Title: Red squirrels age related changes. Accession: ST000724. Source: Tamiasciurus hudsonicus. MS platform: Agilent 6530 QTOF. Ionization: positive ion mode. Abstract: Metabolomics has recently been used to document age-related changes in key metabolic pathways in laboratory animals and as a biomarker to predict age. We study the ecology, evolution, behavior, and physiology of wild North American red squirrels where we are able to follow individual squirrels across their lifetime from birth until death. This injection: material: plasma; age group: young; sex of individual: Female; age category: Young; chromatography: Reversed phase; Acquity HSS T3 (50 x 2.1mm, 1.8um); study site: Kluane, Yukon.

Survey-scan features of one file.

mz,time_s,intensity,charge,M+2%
185.109,1602,3.1e3,-,-
867.674,1602,2.9e3,-,-
893.739,1602,1.2e4,1,-
919.740,1602,6.3e3,-,-
668.571,1602,5.4e3,-,-
906.769,1602,3.8e3,-,-
662.606,1603,1.3e4,1,19
828.653,1603,1.0e4,1,-
866.668,1603,4.4e3,-,-
929.755,1604,1.1e4,-,-
820.664,1604,6.1e3,1,-
139.983,1604,2.9e3,-,-
828.648,1604,9.8e3,1,17
640.620,1605,8.6e3,1,14
668.581,1605,5.1e3,-,-
924.788,1605,4.0e3,1,-
909.558,1605,3.9e3,1,-
930.785,1606,7.4e3,-,-
922.777,1606,2.8e3,-,-
577.520,1607,8.7e3,1,13
167.066,1607,2.9e3,-,-
878.729,1607,5.1e3,1,-
612.557,1607,4.6e3,1,-
927.747,1608,6.2e3,-,-
838.637,1609,1.1e4,1,-
824.654,1609,6.7e3,-,-
370.356,1609,4.6e3,-,-
758.583,1609,3.6e3,-,-
880.741,1609,2.5e3,-,-
896.767,1609,5.2e3,-,-
214.987,1609,3.9e3,-,-
427.802,1609,3.3e3,2,-
630.581,1610,8.5e3,1,-
608.598,1610,3.5e3,1,-
590.589,1610,2.6e3,-,-
825.664,1610,3.9e3,1,-
567.354,1611,4.0e3,1,-
782.601,1612,6.9e3,1,34
804.590,1612,2.5e3,1,-
854.677,1612,3.5e3,-,-
185.110,1612,2.8e3,-,-
667.532,1613,1.7e4,1,-
885.755,1613,2.8e3,-,-
666.628,1614,4.9e3,-,-
143.031,1614,3.9e3,-,-
688.622,1615,8.4e3,1,38
290.927,1615,2.9e3,1,-
885.550,1615,2.8e3,-,-
925.787,1615,2.8e3,-,-
822.637,1615,3.6e3,1,-
800.655,1617,1.3e4,1,26
758.601,1617,9.1e3,1,29
188.979,1617,2.9e3,-,-
871.755,1617,2.6e3,-,-
695.575,1618,1.4e4,-,-
930.803,1618,6.9e3,-,-
833.708,1618,2.9e3,-,-
697.587,1619,4.0e3,-,-
167.070,1619,2.7e3,-,-
876.748,1620,1.7e4,-,-
369.352,1620,1.5e4,-,-
839.697,1620,7.4e3,1,23
850.681,1620,3.4e3,1,-
867.730,1620,2.5e3,-,-
696.579,1620,7.2e3,-,-
932.799,1620,3.2e3,-,-
870.751,1621,3.9e3,-,-
167.068,1621,3.0e3,-,-
900.741,1621,4.1e3,-,-
789.684,1622,8.2e3,1,-
703.565,1623,1.6e4,-,-
789.678,1623,7.7e3,1,22
601.341,1623,1.2e4,1,22
787.621,1623,3.4e3,-,-
884.767,1624,3.9e3,-,-
827.702,1624,3.4e3,-,-
704.571,1625,8.0e3,-,-
763.180,1625,4.8e3,1,60
330.250,1625,4.3e3,1,-
758.222,1625,4.3e3,1,76
758.579,1625,3.5e3,-,-
705.558,1625,3.2e3,-,-
638.573,1625,1.4e4,1,13
666.607,1625,8.1e3,-,-
339.289,1625,4.1e3,1,-
693.545,1627,6.5e3,1,-
627.538,1627,2.9e3,-,-
662.570,1627,2.9e3,-,-
873.703,1627,4.5e3,-,-
809.582,1630,3.2e3,-,-
896.605,1630,4.3e3,-,-
900.751,1630,3.5e3,-,-
923.757,1630,2.6e3,-,-
420.320,1631,9.4e3,2,-
815.700,1631,5.5e3,1,-
868.738,1635,2.9e3,-,-
874.705,1636,3.0e3,-,-
902.805,1636,1.4e4,-,-
169.984,1638,6.8e3,-,-
930.826,1639,7.2e3,-,-
753.469,1639,3.3e3,1,-
827.700,1639,9.9e3,1,20
867.697,1639,7.5e3,-,-
888.657,1639,3.4e3,-,-
147.954,1639,3.0e3,-,-
866.668,1640,1.2e4,-,-
182.971,1640,6.4e3,-,-
878.745,1641,6.6e3,-,-
883.764,1643,1.5e4,-,-
932.807,1644,3.4e3,-,-
906.798,1644,3.1e3,-,-
877.749,1644,1.3e4,-,-
139.983,1645,2.6e3,-,-
892.720,1646,3.0e3,-,-
916.824,1646,2.7e3,-,-
864.647,1647,5.8e3,-,-
910.776,1647,5.0e3,-,-
865.680,1647,3.1e3,-,-
654.640,1648,7.5e3,1,18
676.622,1648,1.4e4,1,18
834.681,1648,1.0e4,1,20
892.700,1650,5.1e3,1,-
911.748,1650,3.0e3,-,-
290.929,1652,3.0e3,-,-
631.533,1652,3.9e3,1,-
667.666,1654,2.6e3,-,-
667.660,1655,2.6e3,-,-
604.602,1655,1.3e4,1,12
695.687,1656,2.9e3,-,-
167.068,1656,3.4e3,-,-
758.589,1656,3.1e3,-,-
185.109,1657,2.9e3,-,-
868.698,1658,9.9e3,-,-
869.697,1659,5.9e3,-,-
687.569,1660,5.4e3,-,-
911.562,1662,2.5e3,-,-
214.988,1662,3.2e3,-,-
688.570,1662,2.9e3,-,-
901.753,1664,4.3e3,-,-
673.586,1665,4.3e3,1,-
787.615,1666,3.1e3,-,-
185.111,1667,2.8e3,-,-
648.629,1668,1.4e4,1,-
630.618,1668,7.4e3,1,14
376.313,1668,3.2e3,-,-
672.581,1669,1.1e4,-,-
693.548,1669,3.0e3,-,-
867.740,1669,5.5e3,-,-
950.742,1670,2.9e3,-,-
139.982,1670,2.8e3,-,-
760.614,1671,3.6e3,1,-
803.691,1671,3.5e3,-,-
951.749,1672,2.5e3,-,-
868.737,1672,4.0e3,-,-
953.763,1672,2.6e3,-,-
931.805,1674,6.0e3,-,-
949.735,1674,4.6e3,-,-
927.791,1674,2.8e3,-,-
182.973,1675,6.6e3,-,-
305.019,1675,3.3e3,-,-
885.709,1676,2.5e3,-,-
895.678,1676,3.3e3,-,-
909.566,1676,2.6e3,-,-
427.327,1678,1.1e4,2,-
910.620,1678,4.7e3,-,-
890.652,1679,2.9e3,1,-
757.546,1681,2.5e3,-,-
619.527,1682,5.5e3,1,-
931.812,1683,5.6e3,-,-
899.754,1684,5.7e3,-,-
953.757,1684,3.2e3,-,-
841.715,1687,3.2e3,-,-
880.709,1689,3.0e3,-,-
305.019,1690,3.2e3,-,-
898.740,1690,9.0e3,-,-
885.674,1692,4.1e3,-,-
646.612,1693,5.1e3,1,-
624.630,1693,3.4e3,1,-
910.780,1693,3.0e3,-,-
688.572,1694,4.2e3,-,-
687.569,1696,7.9e3,-,-
885.683,1696,4.4e3,-,-
673.591,1696,3.3e3,-,-
953.764,1696,3.2e3,-,-
856.699,1698,6.1e3,1,24
702.554,1698,4.5e3,-,-
305.020,1698,2.9e3,-,-
633.508,1699,1.0e4,1,12
185.111,1699,2.7e3,-,-
701.550,1700,7.9e3,-,-
885.674,1700,4.3e3,-,-
690.637,1702,1.1e4,1,15
668.655,1702,7.9e3,-,-
147.954,1702,2.6e3,-,-
669.561,1703,1.1e4,-,-
932.799,1703,3.7e3,-,-
143.031,1703,4.2e3,-,-
214.987,1703,2.8e3,-,-
919.745,1704,4.7e3,-,-
935.735,1704,3.5e3,-,-
885.692,1704,4.6e3,1,-
126.988,1705,5.4e3,-,-
605.550,1706,3.1e3,1,22
847.588,1709,8.7e3,1,-
618.620,1709,1.4e4,1,13
139.981,1710,2.6e3,-,-
144.970,1711,2.6e3,-,-
844.681,1714,4.0e3,-,-
886.690,1715,2.5e3,-,-
845.683,1716,2.7e3,1,-
185.110,1718,2.7e3,-,-
957.791,1718,2.6e3,-,-
937.748,1718,3.3e3,-,-
147.955,1718,2.6e3,-,-
926.802,1719,5.5e3,1,-
925.767,1723,5.5e3,-,-
684.623,1723,3.9e3,-,-
659.530,1724,4.8e3,1,24
874.702,1725,4.3e3,-,-
817.713,1726,3.4e3,1,-
870.723,1727,2.6e3,-,-
873.698,1729,6.5e3,-,-
673.587,1729,3.8e3,-,-
305.019,1730,3.4e3,-,-
185.108,1730,2.7e3,-,-
829.717,1735,7.0e3,1,-
185.113,1739,2.8e3,-,-
305.018,1741,3.3e3,-,-
927.772,1742,3.3e3,-,-
601.520,1746,3.2e3,-,-
947.722,1746,2.8e3,-,-
895.734,1750,6.5e3,-,-
894.715,1752,5.2e3,-,-
638.646,1753,2.8e3,-,-
660.627,1754,4.0e3,1,-
926.775,1755,3.5e3,-,-
899.757,1755,2.7e3,-,-
870.710,1760,9.8e3,1,24
922.748,1761,4.2e3,-,-
957.794,1763,3.2e3,1,-
629.550,1764,4.2e3,-,-
956.776,1766,3.0e3,-,-
703.567,1770,2.7e3,-,-
147.954,1772,2.6e3,-,-
695.700,1773,2.9e3,-,-
632.636,1775,1.6e4,1,15
143.030,1778,4.0e3,-,-
214.986,1781,2.5e3,-,-
878.740,1781,2.9e3,-,-
185.110,1782,2.5e3,-,-
904.757,1784,3.1e3,-,-
820.638,1786,4.7e3,-,-
673.598,1792,2.6e3,1,-
805.614,1793,2.7e3,1,27
